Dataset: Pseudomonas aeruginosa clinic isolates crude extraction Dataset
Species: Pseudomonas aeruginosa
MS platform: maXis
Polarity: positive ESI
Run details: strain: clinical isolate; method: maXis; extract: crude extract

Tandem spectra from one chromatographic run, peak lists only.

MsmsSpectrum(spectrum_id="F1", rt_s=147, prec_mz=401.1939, mz=[127.081, 148.055, 155.078, 169.128, 170.038, 187.065, 203.064, 205.079, 206.083, 216.090, 284.126, 302.129, 302.882, 334.074], intensity=[22, 30, 34, 19, 23, 24, 34, 21, 19, 15, 23, 100, 14, 17])

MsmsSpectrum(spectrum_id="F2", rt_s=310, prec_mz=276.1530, mz=[135.066, 146.054, 147.062, 174.050, 175.058, 188.067, 191.051, 198.925, 202.082, 216.936, 234.945, 258.143, 274.177, 276.155], intensity=[17, 23, 27, 26, 100, 22, 36, 44, 41, 39, 45, 18, 25, 46])

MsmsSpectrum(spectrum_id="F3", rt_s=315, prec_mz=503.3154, mz=[145.176, 159.068, 211.083, 212.080, 242.147, 244.164, 245.166, 246.170, 258.176, 260.158, 261.162, 262.165, 353.829, 409.158], intensity=[1, 3, 5, 2, 2, 100, 17, 2, 3, 55, 10, 4, 1, 2])

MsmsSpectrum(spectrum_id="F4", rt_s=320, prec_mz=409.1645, mz=[142.160, 210.214, 258.109, 276.123, 286.986, 299.226, 321.202, 339.213, 340.215, 357.218, 358.231, 359.238, 368.877, 409.167], intensity=[26, 32, 50, 22, 19, 22, 69, 85, 23, 23, 25, 28, 26, 100])

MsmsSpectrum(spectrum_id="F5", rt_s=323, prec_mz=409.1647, mz=[228.100, 274.883, 301.910, 316.842, 321.201, 325.166, 332.857, 334.851, 339.211, 340.215, 352.860, 368.868, 370.877, 409.164], intensity=[16, 14, 15, 27, 26, 15, 18, 16, 87, 25, 23, 14, 21, 100])

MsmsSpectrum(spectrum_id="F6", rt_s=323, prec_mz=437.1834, mz=[121.035, 168.013, 180.197, 264.149, 303.110, 304.997, 318.876, 319.108, 327.901, 360.842, 372.827, 377.160, 385.186, 437.186], intensity=[17, 13, 12, 13, 16, 12, 12, 11, 11, 18, 13, 11, 13, 100])

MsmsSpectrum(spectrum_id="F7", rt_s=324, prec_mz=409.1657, mz=[214.912, 242.899, 274.884, 310.907, 315.338, 316.850, 321.200, 334.849, 339.214, 341.225, 352.864, 368.862, 370.875, 409.165], intensity=[18, 18, 25, 22, 18, 21, 63, 26, 100, 18, 65, 34, 19, 96])

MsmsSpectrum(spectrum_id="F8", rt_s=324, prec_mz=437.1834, mz=[183.146, 252.974, 272.887, 323.870, 331.378, 336.682, 336.989, 350.839, 359.864, 366.895, 372.811, 413.066, 425.246, 437.183], intensity=[11, 9, 8, 10, 9, 9, 13, 9, 9, 9, 9, 9, 10, 100])

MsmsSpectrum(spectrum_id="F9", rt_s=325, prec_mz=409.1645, mz=[125.010, 209.092, 228.085, 239.077, 296.046, 310.896, 321.201, 322.215, 339.213, 341.222, 350.868, 352.861, 370.872, 409.165], intensity=[10, 11, 11, 11, 12, 11, 31, 12, 79, 15, 11, 24, 17, 100])

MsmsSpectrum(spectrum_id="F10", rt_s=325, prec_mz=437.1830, mz=[99.881, 108.916, 136.081, 262.912, 293.918, 304.112, 304.998, 306.127, 316.887, 319.907, 324.352, 350.888, 386.973, 437.183], intensity=[9, 10, 10, 10, 10, 14, 15, 10, 11, 11, 10, 10, 10, 100])

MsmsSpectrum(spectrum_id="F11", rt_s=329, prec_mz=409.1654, mz=[233.877, 292.896, 307.036, 316.845, 321.202, 322.208, 339.212, 340.212, 341.217, 350.874, 357.220, 368.875, 370.878, 409.163], intensity=[10, 13, 10, 12, 41, 19, 47, 13, 10, 11, 15, 14, 13, 100])

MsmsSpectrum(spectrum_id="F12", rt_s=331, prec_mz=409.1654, mz=[256.874, 274.135, 280.833, 292.893, 321.202, 322.208, 332.858, 339.210, 340.227, 341.224, 350.861, 357.223, 358.219, 409.165], intensity=[18, 18, 14, 17, 34, 14, 15, 67, 18, 16, 23, 21, 16, 100])

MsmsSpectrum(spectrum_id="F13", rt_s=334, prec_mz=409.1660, mz=[260.156, 292.895, 298.100, 316.839, 321.204, 332.859, 334.852, 339.211, 340.215, 350.867, 352.859, 357.224, 368.867, 409.165], intensity=[16, 9, 9, 10, 23, 11, 23, 28, 16, 10, 12, 14, 12, 100])

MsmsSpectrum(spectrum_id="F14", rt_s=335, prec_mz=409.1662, mz=[277.085, 304.671, 310.909, 316.839, 321.199, 322.211, 332.841, 334.855, 339.213, 352.862, 357.219, 368.871, 370.881, 409.165], intensity=[15, 12, 13, 14, 62, 18, 13, 15, 50, 22, 14, 21, 12, 100])

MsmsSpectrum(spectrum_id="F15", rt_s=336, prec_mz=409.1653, mz=[166.932, 210.218, 233.956, 269.056, 286.013, 319.826, 321.203, 334.855, 339.213, 352.865, 357.219, 368.877, 370.874, 409.165], intensity=[7, 7, 7, 10, 7, 6, 16, 9, 55, 9, 10, 10, 11, 100])

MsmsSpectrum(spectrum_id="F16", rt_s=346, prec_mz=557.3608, mz=[238.978, 270.178, 271.181, 272.193, 273.200, 274.201, 284.195, 286.173, 287.177, 288.188, 289.192, 363.348, 412.104, 471.207], intensity=[2, 89, 14, 100, 21, 4, 3, 98, 23, 53, 10, 2, 3, 2])

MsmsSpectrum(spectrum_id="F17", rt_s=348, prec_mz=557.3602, mz=[239.840, 270.179, 271.182, 272.193, 273.195, 284.194, 286.171, 287.087, 287.177, 288.188, 289.192, 311.075, 389.073, 418.456], intensity=[3, 75, 20, 98, 19, 10, 31, 4, 3, 100, 11, 3, 3, 4])

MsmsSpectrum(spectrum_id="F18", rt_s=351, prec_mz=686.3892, mz=[192.975, 214.156, 270.178, 271.180, 272.195, 272.289, 273.198, 274.170, 274.202, 308.167, 408.832, 426.876, 437.185, 438.185], intensity=[5, 5, 75, 14, 100, 9, 34, 7, 8, 6, 6, 7, 10, 6])

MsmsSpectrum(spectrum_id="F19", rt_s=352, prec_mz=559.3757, mz=[151.920, 263.128, 270.177, 271.182, 272.194, 273.197, 286.169, 288.188, 289.191, 290.194, 292.154, 300.187, 314.332, 395.470], intensity=[3, 4, 57, 14, 90, 17, 11, 100, 19, 6, 7, 10, 3, 4])

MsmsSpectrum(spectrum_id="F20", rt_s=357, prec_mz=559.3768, mz=[65.010, 112.023, 171.144, 270.058, 270.179, 271.180, 272.193, 273.196, 286.166, 287.176, 288.189, 289.195, 298.210, 360.187], intensity=[7, 8, 11, 8, 26, 7, 100, 32, 14, 7, 97, 16, 7, 10])

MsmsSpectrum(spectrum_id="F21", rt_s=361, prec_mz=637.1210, mz=[258.146, 260.160, 261.158, 276.926, 320.991, 333.978, 335.978, 459.095, 492.100, 534.076, 534.092, 536.078, 537.080, 538.075], intensity=[12, 34, 9, 12, 10, 21, 13, 11, 11, 14, 11, 100, 28, 12])

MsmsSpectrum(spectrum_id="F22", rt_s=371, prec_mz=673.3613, mz=[115.898, 240.099, 288.189, 315.097, 357.186, 376.963, 377.848, 381.255, 382.253, 457.849, 503.234, 527.308, 528.303, 673.362], intensity=[4, 3, 4, 15, 6, 4, 3, 19, 4, 3, 12, 13, 6, 100])

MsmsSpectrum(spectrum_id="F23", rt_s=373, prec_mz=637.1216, mz=[260.158, 261.161, 276.922, 314.200, 331.994, 333.980, 459.085, 492.109, 493.111, 536.077, 537.080, 538.073, 559.138, 637.125], intensity=[36, 19, 15, 8, 10, 16, 11, 10, 7, 100, 34, 24, 13, 8])

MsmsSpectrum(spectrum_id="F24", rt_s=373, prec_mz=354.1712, mz=[203.016, 211.078, 227.086, 241.077, 245.099, 263.109, 279.059, 291.098, 296.291, 296.341, 311.872, 323.375, 336.317, 337.318], intensity=[29, 66, 25, 19, 26, 30, 21, 19, 21, 19, 19, 19, 100, 32])

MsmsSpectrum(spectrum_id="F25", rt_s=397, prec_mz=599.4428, mz=[288.190, 297.739, 298.208, 299.214, 300.224, 301.229, 303.152, 314.203, 316.214, 382.396, 405.137, 489.758, 553.191, 597.297], intensity=[11, 8, 11, 10, 100, 35, 8, 10, 9, 9, 7, 7, 7, 12])

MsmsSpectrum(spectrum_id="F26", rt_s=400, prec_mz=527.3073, mz=[169.041, 198.936, 211.124, 242.146, 355.107, 357.178, 358.179, 359.193, 381.254, 382.255, 428.852, 458.748, 469.296, 527.309], intensity=[23, 8, 59, 24, 9, 59, 18, 13, 73, 32, 9, 8, 8, 100])

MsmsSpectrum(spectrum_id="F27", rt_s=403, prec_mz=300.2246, mz=[159.062, 160.071, 172.073, 173.076, 175.059, 176.064, 184.071, 185.076, 186.048, 186.085, 194.902, 209.075, 298.211, 300.225], intensity=[20, 4, 9, 6, 6, 6, 4, 10, 3, 5, 3, 6, 15, 100])

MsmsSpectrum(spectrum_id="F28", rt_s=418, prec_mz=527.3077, mz=[181.213, 211.124, 242.143, 268.006, 306.988, 315.186, 327.213, 341.855, 357.182, 381.252, 382.253, 452.401, 525.333, 527.307], intensity=[15, 30, 23, 17, 16, 22, 15, 16, 41, 86, 20, 17, 29, 100])

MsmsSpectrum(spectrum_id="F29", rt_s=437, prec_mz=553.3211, mz=[167.972, 169.042, 211.124, 293.176, 321.139, 326.839, 357.177, 358.181, 407.267, 408.271, 513.293, 528.176, 537.335, 553.322], intensity=[4, 10, 40, 4, 4, 5, 34, 8, 48, 13, 4, 4, 7, 100])

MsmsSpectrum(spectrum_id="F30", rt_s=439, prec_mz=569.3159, mz=[151.034, 173.128, 211.120, 229.067, 381.251, 382.295, 399.193, 400.189, 433.269, 449.883, 474.767, 492.769, 549.413, 569.316], intensity=[19, 17, 26, 23, 22, 19, 43, 25, 18, 18, 18, 18, 22, 100])

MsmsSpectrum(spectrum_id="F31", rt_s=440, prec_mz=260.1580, mz=[146.056, 147.065, 175.058, 176.060, 188.066, 189.067, 198.917, 199.919, 200.921, 216.928, 218.929, 234.935, 236.942, 260.159], intensity=[15, 16, 100, 14, 11, 6, 8, 4, 4, 4, 4, 6, 10, 67])

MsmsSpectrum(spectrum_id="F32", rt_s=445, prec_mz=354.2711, mz=[142.961, 159.064, 172.071, 173.078, 185.079, 212.100, 255.855, 282.893, 285.200, 300.209, 302.152, 303.357, 352.247, 354.270], intensity=[4, 6, 24, 5, 4, 6, 5, 5, 4, 5, 5, 6, 6, 100])

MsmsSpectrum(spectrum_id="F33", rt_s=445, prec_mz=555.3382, mz=[211.122, 239.155, 298.222, 340.070, 357.179, 407.257, 409.285, 410.286, 411.193, 412.203, 537.336, 538.351, 553.321, 555.338], intensity=[14, 19, 13, 14, 27, 14, 44, 20, 22, 14, 28, 13, 24, 100])

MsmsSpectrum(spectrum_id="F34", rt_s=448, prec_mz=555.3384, mz=[198.115, 211.125, 357.176, 358.188, 385.213, 397.294, 409.287, 410.284, 411.198, 412.197, 413.213, 453.241, 537.330, 555.338], intensity=[9, 16, 38, 22, 18, 9, 32, 10, 40, 9, 9, 9, 11, 100])

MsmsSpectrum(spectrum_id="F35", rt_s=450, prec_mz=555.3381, mz=[169.043, 202.906, 211.124, 212.136, 239.154, 260.157, 357.179, 385.213, 409.283, 410.281, 495.656, 537.336, 540.387, 555.336], intensity=[10, 9, 31, 9, 19, 15, 31, 13, 35, 20, 9, 9, 11, 100])

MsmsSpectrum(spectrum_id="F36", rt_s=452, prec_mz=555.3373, mz=[187.049, 211.080, 211.126, 351.876, 356.146, 357.180, 358.185, 385.207, 386.249, 409.285, 410.287, 537.337, 553.323, 555.334], intensity=[17, 17, 26, 15, 13, 87, 16, 19, 13, 56, 16, 17, 15, 100])

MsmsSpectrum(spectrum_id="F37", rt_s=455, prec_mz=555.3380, mz=[169.040, 187.048, 211.085, 211.125, 239.154, 288.190, 326.199, 357.181, 358.185, 385.213, 409.281, 410.286, 536.342, 555.336], intensity=[8, 6, 6, 26, 12, 7, 6, 33, 12, 9, 44, 13, 6, 100])

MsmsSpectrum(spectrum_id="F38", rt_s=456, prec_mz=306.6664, mz=[123.118, 176.061, 182.079, 193.039, 200.057, 209.075, 232.835, 244.150, 255.121, 256.116, 282.061, 287.107, 291.148, 305.149], intensity=[27, 23, 21, 21, 30, 25, 21, 27, 30, 21, 25, 26, 23, 100])

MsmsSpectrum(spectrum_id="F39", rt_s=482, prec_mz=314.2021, mz=[77.922, 146.059, 159.060, 172.073, 174.894, 175.058, 186.049, 188.067, 200.067, 202.080, 214.079, 224.885, 279.930, 314.204], intensity=[32, 57, 34, 32, 30, 100, 46, 37, 43, 44, 31, 28, 30, 59])

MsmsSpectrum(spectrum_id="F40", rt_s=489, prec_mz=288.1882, mz=[78.021, 146.057, 147.065, 174.051, 175.058, 186.050, 187.052, 188.065, 189.071, 197.081, 202.081, 216.046, 286.172, 288.189], intensity=[3, 4, 3, 6, 75, 33, 8, 13, 5, 3, 6, 3, 14, 100])

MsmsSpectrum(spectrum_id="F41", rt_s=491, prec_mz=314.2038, mz=[127.035, 140.958, 146.058, 147.059, 174.051, 175.057, 176.063, 186.050, 198.090, 202.077, 228.013, 242.918, 290.050, 314.204], intensity=[28, 23, 65, 30, 61, 100, 46, 64, 24, 39, 24, 23, 24, 87])

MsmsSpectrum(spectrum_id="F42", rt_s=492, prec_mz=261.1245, mz=[130.058, 132.924, 147.064, 148.070, 162.047, 172.934, 175.058, 176.063, 188.068, 189.075, 190.086, 197.961, 212.924, 215.085], intensity=[8, 6, 18, 8, 8, 7, 100, 25, 32, 8, 7, 6, 6, 7])

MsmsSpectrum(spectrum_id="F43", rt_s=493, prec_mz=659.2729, mz=[171.098, 217.100, 238.923, 252.902, 308.184, 313.155, 325.194, 343.026, 372.113, 414.843, 504.789, 529.736, 548.757, 659.273], intensity=[8, 10, 9, 8, 8, 8, 10, 10, 9, 8, 11, 10, 8, 100])

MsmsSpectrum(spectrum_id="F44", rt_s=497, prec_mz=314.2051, mz=[146.056, 153.055, 174.049, 174.896, 175.057, 176.063, 188.073, 189.071, 192.045, 214.876, 254.870, 269.905, 312.206, 314.202], intensity=[57, 26, 30, 22, 71, 36, 25, 44, 29, 26, 25, 28, 23, 100])

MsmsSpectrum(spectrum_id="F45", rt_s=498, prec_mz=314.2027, mz=[126.890, 146.058, 146.972, 159.066, 162.052, 167.083, 174.048, 175.060, 186.047, 188.065, 198.093, 203.144, 295.184, 314.204], intensity=[15, 32, 18, 17, 17, 20, 26, 100, 16, 72, 17, 17, 79, 93])

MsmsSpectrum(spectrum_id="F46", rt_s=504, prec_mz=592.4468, mz=[237.105, 267.303, 279.207, 295.187, 296.192, 313.198, 314.201, 315.205, 331.207, 332.210, 333.218, 349.217, 466.242, 571.463], intensity=[3, 4, 4, 72, 17, 100, 15, 4, 76, 20, 6, 6, 3, 7])

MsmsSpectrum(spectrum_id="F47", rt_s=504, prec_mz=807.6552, mz=[62.935, 184.068, 295.188, 296.193, 313.198, 314.206, 316.112, 331.206, 349.215, 488.742, 551.422, 552.429, 569.430, 805.444], intensity=[13, 40, 38, 17, 92, 25, 12, 100, 14, 12, 75, 12, 37, 20])

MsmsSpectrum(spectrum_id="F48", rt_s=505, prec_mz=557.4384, mz=[112.026, 223.040, 245.153, 247.062, 258.141, 301.204, 302.205, 311.131, 313.173, 323.092, 387.270, 411.862, 439.221, 555.339], intensity=[14, 11, 16, 8, 11, 100, 19, 8, 8, 8, 8, 8, 11, 10])

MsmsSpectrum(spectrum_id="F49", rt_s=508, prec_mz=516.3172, mz=[112.025, 193.114, 202.117, 223.040, 226.143, 245.153, 248.118, 249.128, 266.131, 323.217, 344.175, 404.197, 456.298, 516.317], intensity=[11, 12, 22, 17, 15, 29, 41, 14, 31, 14, 12, 26, 32, 100])

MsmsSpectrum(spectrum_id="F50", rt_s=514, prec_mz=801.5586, mz=[341.229, 381.290, 397.252, 415.262, 416.268, 443.257, 444.260, 445.262, 461.269, 663.510, 681.522, 755.565, 756.562, 799.275], intensity=[8, 4, 13, 15, 9, 100, 26, 9, 11, 6, 9, 6, 5, 4])

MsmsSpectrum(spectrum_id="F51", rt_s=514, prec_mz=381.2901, mz=[112.026, 130.998, 149.007, 223.041, 323.219, 324.224, 341.230, 342.228, 345.216, 359.237, 360.240, 361.245, 377.258, 381.294], intensity=[82, 100, 30, 53, 70, 41, 70, 39, 23, 67, 28, 16, 21, 17])

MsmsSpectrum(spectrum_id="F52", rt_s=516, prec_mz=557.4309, mz=[128.919, 172.109, 245.153, 349.102, 378.203, 378.280, 378.781, 378.856, 379.282, 380.283, 380.777, 387.286, 467.168, 555.861], intensity=[2, 2, 4, 3, 3, 100, 40, 3, 16, 5, 3, 4, 3, 2])

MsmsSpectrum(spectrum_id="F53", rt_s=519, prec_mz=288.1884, mz=[57.978, 94.928, 146.835, 147.062, 174.048, 175.057, 176.065, 186.050, 188.065, 189.073, 190.077, 202.081, 286.175, 288.190], intensity=[4, 4, 4, 6, 5, 59, 12, 25, 5, 4, 7, 5, 8, 100])

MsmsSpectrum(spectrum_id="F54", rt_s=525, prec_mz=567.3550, mz=[95.087, 208.782, 226.946, 277.171, 278.169, 279.183, 313.179, 317.117, 327.151, 328.156, 329.165, 330.170, 331.165, 567.356], intensity=[9, 10, 27, 100, 12, 15, 11, 8, 87, 24, 19, 19, 8, 11])

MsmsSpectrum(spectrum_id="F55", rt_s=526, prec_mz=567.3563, mz=[226.943, 277.172, 278.176, 279.182, 288.194, 293.080, 313.164, 327.150, 328.151, 329.168, 343.184, 460.821, 521.246, 551.378], intensity=[18, 100, 17, 25, 9, 9, 15, 40, 12, 21, 8, 10, 10, 9])

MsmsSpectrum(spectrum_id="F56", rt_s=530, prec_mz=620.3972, mz=[99.079, 203.976, 339.207, 341.315, 348.173, 380.276, 382.082, 392.143, 401.737, 412.876, 572.895, 575.307, 618.892, 620.398], intensity=[15, 15, 13, 13, 14, 15, 14, 12, 15, 17, 15, 12, 17, 100])

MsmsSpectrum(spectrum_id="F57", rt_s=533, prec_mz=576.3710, mz=[166.082, 339.209, 353.239, 417.322, 450.816, 488.755, 510.800, 551.686, 561.559, 562.286, 563.352, 569.290, 573.414, 576.373], intensity=[8, 7, 7, 7, 7, 7, 7, 7, 6, 7, 7, 7, 7, 100])

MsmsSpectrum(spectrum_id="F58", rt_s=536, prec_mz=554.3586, mz=[63.945, 133.082, 144.074, 185.070, 249.214, 288.917, 359.347, 391.702, 501.430, 511.812, 543.865, 551.343, 552.343, 554.357], intensity=[3, 5, 6, 3, 3, 6, 3, 3, 3, 3, 3, 7, 5, 100])

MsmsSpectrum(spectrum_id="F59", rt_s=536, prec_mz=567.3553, mz=[102.131, 127.094, 226.946, 277.170, 278.175, 279.184, 313.169, 322.813, 327.151, 328.152, 329.163, 483.371, 500.313, 532.345], intensity=[6, 6, 16, 100, 10, 10, 8, 6, 35, 11, 18, 6, 6, 15])

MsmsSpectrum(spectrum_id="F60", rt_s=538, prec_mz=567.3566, mz=[134.133, 226.945, 273.196, 277.170, 278.170, 279.182, 313.168, 327.150, 328.155, 329.165, 477.767, 532.844, 533.356, 567.359], intensity=[8, 29, 8, 100, 25, 23, 13, 62, 22, 17, 8, 13, 9, 14])

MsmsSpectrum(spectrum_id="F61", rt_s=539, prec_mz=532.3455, mz=[141.161, 173.073, 177.113, 188.095, 217.103, 307.099, 311.886, 383.744, 422.232, 464.311, 489.665, 501.279, 511.160, 532.346], intensity=[3, 4, 3, 4, 3, 3, 3, 4, 3, 3, 4, 3, 3, 100])

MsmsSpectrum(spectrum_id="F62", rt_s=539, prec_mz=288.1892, mz=[99.950, 130.061, 146.056, 159.066, 174.049, 175.058, 176.063, 177.068, 186.051, 187.054, 188.069, 188.187, 286.177, 288.190], intensity=[5, 6, 13, 5, 9, 71, 18, 5, 27, 5, 11, 5, 21, 100])

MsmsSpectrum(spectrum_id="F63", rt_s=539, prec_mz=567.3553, mz=[149.909, 226.948, 277.172, 278.174, 279.185, 288.191, 313.179, 327.152, 328.155, 329.169, 330.169, 481.286, 532.353, 533.343], intensity=[5, 9, 100, 17, 24, 8, 7, 57, 17, 8, 5, 5, 7, 8])

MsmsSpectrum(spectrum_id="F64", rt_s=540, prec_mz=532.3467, mz=[50.897, 273.169, 321.189, 358.774, 395.208, 414.203, 414.806, 416.818, 448.804, 463.197, 487.055, 500.802, 509.497, 532.347], intensity=[15, 11, 11, 12, 14, 12, 11, 11, 12, 11, 11, 13, 14, 100])

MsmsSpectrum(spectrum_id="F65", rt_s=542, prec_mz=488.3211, mz=[221.134, 262.145, 285.272, 322.256, 323.220, 327.249, 331.259, 341.226, 359.238, 444.323, 445.279, 469.316, 485.354, 488.322], intensity=[4, 4, 16, 7, 5, 4, 7, 9, 8, 4, 4, 4, 7, 100])

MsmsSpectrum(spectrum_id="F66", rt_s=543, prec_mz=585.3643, mz=[133.085, 215.751, 272.854, 277.165, 285.263, 286.174, 288.189, 298.210, 330.188, 330.233, 343.145, 583.271, 583.351, 585.366], intensity=[3, 3, 3, 4, 3, 4, 4, 2, 3, 3, 3, 3, 90, 100])

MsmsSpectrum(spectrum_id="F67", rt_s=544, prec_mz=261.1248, mz=[63.935, 133.048, 136.124, 146.054, 147.064, 148.069, 174.051, 175.058, 176.063, 177.061, 188.064, 189.076, 200.098, 261.127], intensity=[4, 4, 4, 7, 16, 7, 5, 100, 14, 6, 9, 7, 5, 10])

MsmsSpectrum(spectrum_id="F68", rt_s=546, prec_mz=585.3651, mz=[173.069, 174.074, 287.050, 304.175, 305.237, 313.170, 343.139, 401.183, 431.152, 440.236, 583.062, 583.352, 583.566, 585.366], intensity=[7, 6, 7, 10, 8, 7, 7, 8, 9, 7, 7, 100, 7, 40])

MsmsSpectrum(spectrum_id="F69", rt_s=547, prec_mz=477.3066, mz=[153.051, 191.175, 241.154, 242.159, 261.160, 330.995, 364.786, 365.180, 366.192, 387.822, 404.840, 432.131, 456.323, 477.308], intensity=[40, 10, 10, 11, 12, 12, 14, 54, 33, 14, 16, 12, 11, 100])

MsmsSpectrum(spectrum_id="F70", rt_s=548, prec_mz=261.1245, mz=[86.889, 124.961, 146.055, 147.064, 147.926, 175.058, 176.063, 187.051, 188.063, 189.069, 190.080, 199.948, 216.965, 248.094], intensity=[9, 11, 13, 8, 9, 100, 23, 8, 24, 18, 16, 8, 9, 8])

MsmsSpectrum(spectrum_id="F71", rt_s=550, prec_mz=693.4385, mz=[113.055, 329.242, 424.905, 457.135, 462.812, 477.302, 516.331, 520.756, 540.873, 555.721, 558.359, 690.433, 691.422, 693.443], intensity=[14, 13, 13, 15, 13, 15, 16, 13, 14, 15, 14, 20, 22, 100])

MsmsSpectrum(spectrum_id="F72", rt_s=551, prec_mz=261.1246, mz=[81.892, 110.119, 146.056, 147.063, 148.066, 158.059, 163.066, 175.058, 176.064, 177.060, 188.063, 202.073, 235.933, 261.124], intensity=[9, 8, 16, 23, 8, 8, 9, 100, 28, 8, 23, 8, 14, 10])

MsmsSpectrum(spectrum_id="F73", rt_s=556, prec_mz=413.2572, mz=[67.027, 140.956, 147.071, 171.004, 172.002, 184.829, 188.867, 189.012, 250.938, 268.166, 301.132, 379.291, 410.902, 413.254], intensity=[14, 11, 13, 13, 13, 13, 16, 78, 11, 17, 77, 15, 12, 100])

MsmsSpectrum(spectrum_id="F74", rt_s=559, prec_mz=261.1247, mz=[50.060, 130.059, 140.168, 142.996, 146.055, 147.063, 159.066, 175.057, 176.061, 188.066, 190.084, 222.129, 246.117, 261.124], intensity=[8, 9, 9, 8, 21, 19, 8, 100, 51, 11, 8, 9, 8, 26])

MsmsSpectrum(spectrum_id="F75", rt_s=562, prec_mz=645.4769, mz=[163.153, 226.948, 238.229, 263.109, 306.880, 398.881, 451.280, 461.269, 466.861, 478.317, 482.828, 557.095, 643.739, 645.474], intensity=[18, 13, 19, 14, 17, 22, 14, 14, 13, 17, 16, 14, 17, 100])

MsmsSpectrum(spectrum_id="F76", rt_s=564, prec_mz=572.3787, mz=[202.114, 248.121, 249.124, 266.131, 279.185, 348.134, 388.900, 400.237, 460.258, 461.260, 512.359, 513.362, 570.370, 572.380], intensity=[4, 23, 5, 18, 9, 4, 5, 9, 9, 11, 15, 7, 5, 100])

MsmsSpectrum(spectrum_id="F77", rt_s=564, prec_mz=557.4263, mz=[216.918, 226.937, 234.894, 240.908, 260.159, 262.106, 308.897, 374.211, 380.858, 386.226, 486.356, 487.348, 555.569, 557.424], intensity=[6, 4, 4, 5, 6, 4, 4, 4, 5, 4, 4, 5, 4, 100])

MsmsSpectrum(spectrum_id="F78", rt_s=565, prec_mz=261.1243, mz=[97.064, 108.912, 119.045, 147.068, 172.223, 175.057, 176.062, 188.066, 189.074, 200.077, 206.824, 241.012, 246.122, 248.135], intensity=[10, 9, 10, 15, 11, 100, 32, 24, 9, 10, 10, 9, 9, 10])

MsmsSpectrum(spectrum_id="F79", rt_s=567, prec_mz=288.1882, mz=[94.064, 147.063, 160.038, 174.049, 175.058, 186.052, 187.053, 188.066, 189.072, 216.099, 230.117, 253.186, 286.170, 288.189], intensity=[5, 15, 5, 10, 53, 22, 8, 10, 11, 7, 5, 5, 7, 100])

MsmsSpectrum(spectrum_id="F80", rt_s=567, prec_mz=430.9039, mz=[150.126, 158.960, 175.001, 193.080, 226.038, 226.946, 243.076, 283.251, 300.892, 344.302, 388.316, 428.337, 428.426, 429.269], intensity=[14, 100, 16, 15, 16, 35, 17, 16, 15, 17, 16, 14, 14, 14])

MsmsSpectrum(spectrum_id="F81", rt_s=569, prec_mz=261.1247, mz=[74.042, 124.020, 124.098, 161.050, 175.058, 176.060, 177.076, 188.062, 189.071, 200.102, 218.815, 244.900, 246.109, 261.127], intensity=[8, 10, 9, 8, 100, 13, 11, 12, 14, 8, 9, 9, 8, 15])

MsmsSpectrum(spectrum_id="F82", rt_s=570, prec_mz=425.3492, mz=[197.246, 217.209, 220.927, 222.900, 223.893, 240.911, 241.922, 243.917, 291.346, 340.188, 342.190, 360.845, 384.317, 425.350], intensity=[5, 4, 10, 6, 5, 7, 6, 6, 8, 4, 5, 10, 5, 100])

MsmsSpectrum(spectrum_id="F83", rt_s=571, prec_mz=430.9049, mz=[45.047, 107.093, 119.080, 158.958, 160.965, 173.075, 180.819, 193.116, 212.967, 226.946, 288.700, 325.223, 411.342, 429.306], intensity=[15, 9, 11, 100, 8, 11, 11, 10, 9, 24, 9, 12, 11, 13])

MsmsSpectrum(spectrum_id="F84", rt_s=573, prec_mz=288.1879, mz=[146.055, 147.060, 155.196, 175.056, 176.065, 186.050, 187.052, 188.062, 200.065, 237.293, 254.219, 258.129, 286.174, 288.187], intensity=[24, 11, 7, 50, 12, 39, 10, 26, 10, 8, 8, 7, 12, 100])

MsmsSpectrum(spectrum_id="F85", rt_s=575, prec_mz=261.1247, mz=[67.984, 77.007, 91.031, 146.055, 175.058, 175.099, 176.064, 178.822, 188.065, 189.070, 208.997, 233.929, 237.790, 261.123], intensity=[11, 11, 11, 21, 100, 10, 10, 12, 18, 16, 11, 12, 12, 13])

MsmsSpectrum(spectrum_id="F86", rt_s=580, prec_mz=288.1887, mz=[57.955, 146.056, 147.061, 175.058, 176.064, 186.050, 188.064, 202.077, 216.096, 222.909, 244.125, 286.172, 286.218, 288.188], intensity=[6, 9, 6, 63, 13, 33, 19, 8, 5, 5, 6, 30, 6, 100])

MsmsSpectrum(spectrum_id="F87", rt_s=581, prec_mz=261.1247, mz=[53.076, 133.857, 147.065, 159.060, 172.075, 175.059, 176.058, 176.082, 188.064, 189.067, 196.927, 202.080, 248.129, 261.122], intensity=[12, 15, 21, 13, 12, 100, 65, 12, 37, 21, 12, 12, 32, 38])

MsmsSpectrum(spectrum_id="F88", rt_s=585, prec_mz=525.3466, mz=[184.882, 235.162, 263.193, 285.142, 286.147, 286.201, 287.141, 312.162, 313.173, 314.175, 315.172, 316.175, 465.817, 525.345], intensity=[3, 19, 7, 100, 18, 3, 5, 3, 90, 18, 7, 4, 3, 42])

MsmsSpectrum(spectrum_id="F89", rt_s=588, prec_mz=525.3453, mz=[120.982, 225.070, 235.159, 245.140, 270.187, 285.139, 287.134, 298.904, 313.172, 314.177, 322.859, 343.855, 502.785, 523.285], intensity=[14, 15, 21, 18, 14, 100, 15, 15, 64, 22, 20, 14, 15, 15])

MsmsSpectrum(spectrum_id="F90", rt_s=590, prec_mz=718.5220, mz=[120.963, 164.004, 242.916, 265.248, 308.288, 339.277, 380.857, 398.865, 558.794, 573.470, 577.505, 578.509, 579.517, 715.486], intensity=[5, 6, 5, 12, 5, 5, 5, 6, 5, 6, 100, 63, 8, 6])

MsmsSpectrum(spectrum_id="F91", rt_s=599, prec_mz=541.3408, mz=[104.977, 200.944, 220.135, 258.145, 265.956, 286.179, 300.219, 316.190, 322.871, 336.245, 401.199, 421.795, 538.281, 541.341], intensity=[10, 14, 10, 9, 10, 13, 9, 9, 12, 11, 10, 11, 11, 100])
